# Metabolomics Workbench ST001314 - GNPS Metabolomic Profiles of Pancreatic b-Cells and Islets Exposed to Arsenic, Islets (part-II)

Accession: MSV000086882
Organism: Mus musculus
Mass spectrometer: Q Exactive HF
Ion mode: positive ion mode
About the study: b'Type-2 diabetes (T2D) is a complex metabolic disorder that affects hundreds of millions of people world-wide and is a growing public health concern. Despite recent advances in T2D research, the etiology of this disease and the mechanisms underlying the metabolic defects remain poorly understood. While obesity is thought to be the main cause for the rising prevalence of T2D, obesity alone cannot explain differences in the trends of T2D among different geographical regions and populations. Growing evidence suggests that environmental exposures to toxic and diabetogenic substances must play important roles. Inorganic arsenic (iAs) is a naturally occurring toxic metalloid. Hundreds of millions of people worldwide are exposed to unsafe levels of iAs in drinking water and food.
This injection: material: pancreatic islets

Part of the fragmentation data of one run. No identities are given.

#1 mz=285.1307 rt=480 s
strong (>30%): 285.1302 197.0780 123.0416
medium (5-30%): 242.9303 84.9597 256.8809 137.0580 211.0951 238.9457 195.1025

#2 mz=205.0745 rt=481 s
strong (>30%): 165.0431 164.0397
medium (5-30%): 166.0352
weak (<5%): 163.0326 191.9712

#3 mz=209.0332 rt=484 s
strong (>30%): 84.9597 163.0017
medium (5-30%): 102.9702 144.9913 98.9868 177.0094
weak (<5%): 181.0079 120.9810 116.9999 168.0383

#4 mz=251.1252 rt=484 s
strong (>30%): 251.1262 206.9799 236.9915
medium (5-30%): 188.9694 218.9808 98.9844 192.9635 163.1096 205.0123 220.9940

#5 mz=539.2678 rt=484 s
strong (>30%): 539.2675
medium (5-30%): 481.2621
weak (<5%): 59.9145 482.2676 59.9222 134.8284 481.4262 416.3709 136.0749

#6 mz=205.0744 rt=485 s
strong (>30%): 165.0431 164.0396
medium (5-30%): 166.0353 191.9702 145.9669 177.9561
weak (<5%): 127.9558 159.9466 163.0323 163.9761

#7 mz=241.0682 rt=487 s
strong (>30%): 183.9121 201.9224 181.0474 227.9388
medium (5-30%): 219.9341 209.1138 226.9501 159.0637 203.9383 229.9162

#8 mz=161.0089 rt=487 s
strong (>30%): 115.0145 129.0303 159.0132 127.0344 146.9926 132.9579
medium (5-30%): 96.9376 133.0246 146.9729 114.9483

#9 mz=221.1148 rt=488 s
strong (>30%): 221.1150 90.9766
medium (5-30%): 84.9596 106.0859 207.0128 175.0266 189.0061 174.9925
weak (<5%): 102.9695 192.9938

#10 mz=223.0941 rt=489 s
strong (>30%): 223.0932 177.9644 84.9595
medium (5-30%): 163.9768 145.9657 191.0249 162.9964 163.0283 195.9782 149.9609

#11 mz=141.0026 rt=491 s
strong (>30%): 113.0187 127.0345
medium (5-30%): 75.0997 96.9624 95.0851 116.9662 82.9469 99.0027

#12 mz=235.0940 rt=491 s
strong (>30%): 235.0956 207.0540 120.0806 163.0281 189.0430
medium (5-30%): 130.0645 175.0851 220.9793 119.0014 84.9597

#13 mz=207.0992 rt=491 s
strong (>30%): 207.1025
medium (5-30%): 166.0357 84.9596 178.9574 98.9596 192.9657 160.9597 146.9676 164.9809 165.0074

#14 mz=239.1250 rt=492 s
strong (>30%): 239.1283
medium (5-30%): 224.9710 207.0990 211.0643 194.9603 84.9601 221.1160
weak (<5%): 90.9769 210.9557 181.9203

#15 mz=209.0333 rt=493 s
strong (>30%): 84.9597 163.0014
medium (5-30%): 102.9702 144.9905 177.0885 98.9865 177.0114
weak (<5%): 181.0073 116.9996 120.9809

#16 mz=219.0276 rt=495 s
strong (>30%): 205.0112
medium (5-30%): 175.0013 186.9996 190.9940 84.9598
weak (<5%): 156.9905 203.1424 172.9864 200.9247 205.0556

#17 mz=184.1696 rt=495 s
strong (>30%): 88.9525 184.1693 106.9632
medium (5-30%): 138.9896 152.9685 84.9595 120.9789 104.9479 87.9558 84.0806

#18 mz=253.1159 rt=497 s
strong (>30%): 84.9599 208.9770 98.9843 236.0859 238.9410 238.9935 224.9362 206.9283 210.1110 90.9765

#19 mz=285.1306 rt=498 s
strong (>30%): 285.1306 253.0724 84.9595
medium (5-30%): 271.0845 242.9286 225.0791 123.0416 173.0125 256.8822 155.0025

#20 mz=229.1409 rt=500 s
strong (>30%): 229.1411
medium (5-30%): 132.9026 215.0567 84.9594 196.9192
weak (<5%): 214.9296 216.0579 200.9530 186.9318 150.9139

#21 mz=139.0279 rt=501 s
strong (>30%): 74.0964 88.9526 84.9596
medium (5-30%): 125.0387 111.0231 114.0891 96.0786 106.9626 90.9523 112.9662

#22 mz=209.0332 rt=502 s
strong (>30%): 84.9596 162.9997
medium (5-30%): 102.9701 144.9906 177.0883 98.9864
weak (<5%): 181.0079 177.0090 116.9991 149.0119

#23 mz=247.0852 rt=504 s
strong (>30%): 247.0826 232.9273 84.9596 158.9271
medium (5-30%): 204.9342 184.9115 191.0593 147.0333 218.9504 182.9050

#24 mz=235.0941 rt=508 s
strong (>30%): 235.0917 207.0538
medium (5-30%): 163.0280 189.0432 220.9797 100.9907 84.9593 145.0165 119.0008 179.1060

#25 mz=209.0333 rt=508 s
strong (>30%): 84.9597 163.0004
medium (5-30%): 102.9702 144.9907 98.9865
weak (<5%): 177.0093 181.0074 117.0002 120.9810 149.0112

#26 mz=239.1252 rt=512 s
strong (>30%): 239.1283
medium (5-30%): 224.9719 194.9621 84.9599 165.0908 221.1177 181.9166 217.8783
weak (<5%): 206.9651 207.1012

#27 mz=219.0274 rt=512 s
strong (>30%): 205.0115
medium (5-30%): 175.0014 190.9941 186.9997 219.0270 84.9600
weak (<5%): 156.9912 191.0632 203.1438 173.0128

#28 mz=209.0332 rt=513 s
strong (>30%): 84.9596 163.0011
medium (5-30%): 102.9701 144.9905 98.9866
weak (<5%): 177.0088 181.0054 120.9811 116.9999 149.0116

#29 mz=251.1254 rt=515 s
strong (>30%): 206.9796 236.9906 251.1259 188.9686 218.9803
medium (5-30%): 98.9840 192.9632 123.0419 205.0125 220.9952

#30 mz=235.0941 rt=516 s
strong (>30%): 235.0906 207.0538 189.0431 163.0274
medium (5-30%): 220.9815 119.0003 145.0158 84.9587 100.9899 190.9680

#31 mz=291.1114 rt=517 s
strong (>30%): 291.1126 263.1168 205.0744
medium (5-30%): 147.0328 248.9417 261.8891 277.9212 245.1089 84.9592 165.0445

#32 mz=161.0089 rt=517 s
strong (>30%): 115.0146 129.0304 127.0344 159.0132
medium (5-30%): 146.9933 132.9578 96.9376 133.0248 146.9734 114.9484

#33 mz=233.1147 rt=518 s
strong (>30%): 233.1144 219.0282
medium (5-30%): 205.0100 109.0047 189.0173 170.9967 175.0023 201.0209 62.9999 84.9599

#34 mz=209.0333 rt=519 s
strong (>30%): 84.9596 163.0007
medium (5-30%): 102.9701 144.9904 98.9865 177.0106
weak (<5%): 181.0079 120.9806 116.9997 149.0123

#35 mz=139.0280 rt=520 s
strong (>30%): 74.0963 88.9525 125.0385 84.9596
medium (5-30%): 111.0229 114.0885 106.9630 90.9523 96.0786 97.0640

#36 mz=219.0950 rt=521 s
strong (>30%): 219.0952 205.0114
medium (5-30%): 165.0479 190.9944 175.0016
weak (<5%): 186.9999 177.0480 84.9599 156.9909 206.0122

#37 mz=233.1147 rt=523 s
strong (>30%): 233.1127 219.0279 205.0098
medium (5-30%): 189.0174 201.0202 175.0009 172.9512 84.9596 171.0068
weak (<5%): 186.9991

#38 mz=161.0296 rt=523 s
strong (>30%): 115.0145 129.0303 127.0345 159.0131
medium (5-30%): 132.9580 146.9936 96.9376 133.0252 114.9484 146.9735

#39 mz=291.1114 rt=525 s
strong (>30%): 291.1105 263.1167 205.0742 147.0325
medium (5-30%): 245.1077 165.0434 261.8881 277.9201 248.9436 70.9803

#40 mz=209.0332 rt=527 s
strong (>30%): 84.9596 162.9987
medium (5-30%): 144.9905 102.9702 98.9864
weak (<5%): 177.0101 181.0074 120.9806 117.0000 149.0113

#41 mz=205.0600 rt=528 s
strong (>30%): 190.9959 177.9561 164.0399 191.9709 145.9664
medium (5-30%): 163.9767 158.9635 96.9625 84.9596 163.0024

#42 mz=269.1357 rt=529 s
strong (>30%): 269.1366
medium (5-30%): 223.0133 241.0236 251.0070 240.9089 224.9929 84.9599
weak (<5%): 222.9007 237.0291 255.0376

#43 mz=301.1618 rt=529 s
strong (>30%): 269.1356 301.1613
medium (5-30%): 286.9324 228.9081 241.0776
weak (<5%): 84.9602 210.8973 270.1402 245.0528 268.9217

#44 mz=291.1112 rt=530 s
strong (>30%): 291.1108 263.1169 205.0748 147.0332
medium (5-30%): 245.1098 248.9409 261.8894 165.0437 277.9206 233.0683

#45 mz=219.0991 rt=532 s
strong (>30%): 219.0953 205.0113
medium (5-30%): 165.0480 190.9952 187.0001 175.0020
weak (<5%): 177.0480 84.9602 203.1430 156.9913

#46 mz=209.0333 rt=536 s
strong (>30%): 84.9596 162.9992
medium (5-30%): 102.9703 144.9904 98.9867 191.1054
weak (<5%): 177.0090 181.0078 116.9994 120.9807

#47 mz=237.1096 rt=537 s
strong (>30%): 237.1064 222.9743 192.9641
medium (5-30%): 204.9627 190.9946 177.0884 206.9794 208.9595 174.9544 205.0101

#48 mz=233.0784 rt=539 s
strong (>30%): 219.0279 205.0098 189.0164
medium (5-30%): 175.0022 201.0168 172.9472 84.9586 173.0105 171.0043 156.9889

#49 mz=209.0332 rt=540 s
strong (>30%): 84.9596 162.9993
medium (5-30%): 102.9700 144.9906 98.9864
weak (<5%): 181.0068 177.0099 116.9998 120.9808 149.0120

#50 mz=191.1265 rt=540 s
strong (>30%): 147.9654 132.9586 178.9682 165.9761 103.9390 150.9684 147.0165 160.9613 164.9779 135.0439

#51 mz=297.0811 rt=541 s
strong (>30%): 283.0651 265.0547
medium (5-30%): 251.0878 297.0827 227.0385 130.9816 247.0446 233.0286 284.0662
weak (<5%): 266.0568

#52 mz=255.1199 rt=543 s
strong (>30%): 255.1179
medium (5-30%): 240.9363 196.9177 241.9363 241.0712 84.9592 214.9253
weak (<5%): 223.0103 198.9254 212.9397

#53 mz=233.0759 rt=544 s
strong (>30%): 219.0279 233.0766 205.0103 189.0172
medium (5-30%): 201.0190 175.0022 172.9500 84.9597 187.0004 151.0758

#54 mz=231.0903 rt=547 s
strong (>30%): 217.0331 84.9595 198.9854 203.0173 199.0231
medium (5-30%): 221.1060 187.0217 185.0068 56.9652 203.0969

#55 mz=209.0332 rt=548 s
strong (>30%): 84.9597 163.0006
medium (5-30%): 102.9701 144.9908 98.9866 177.0089
weak (<5%): 116.9996 120.9807 181.0096 149.0117

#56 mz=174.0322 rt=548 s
strong (>30%): 160.0138 161.0100
medium (5-30%): 98.9592 159.0146 131.9816 132.0807 114.9636 117.9660 157.9974 145.9977

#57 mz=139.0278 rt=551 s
strong (>30%): 74.0964 88.9524
medium (5-30%): 125.0392 111.0237 114.0887 84.9596 90.9521 106.9629 96.0781
weak (<5%): 93.0124

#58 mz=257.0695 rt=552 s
strong (>30%): 242.9286 229.0746 84.9594
medium (5-30%): 247.0838 210.9505 243.0450 216.9135 200.9185 244.0502 214.9342

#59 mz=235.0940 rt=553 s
strong (>30%): 235.0921 207.0535
medium (5-30%): 163.0276 189.0430 220.9827 100.9907 145.0173 119.0013 84.9593 179.1076

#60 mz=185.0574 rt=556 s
strong (>30%): 88.9525
medium (5-30%): 106.9635 138.9892 120.9790 152.9689 84.9596 104.9483 124.9737
weak (<5%): 134.9590 91.9404
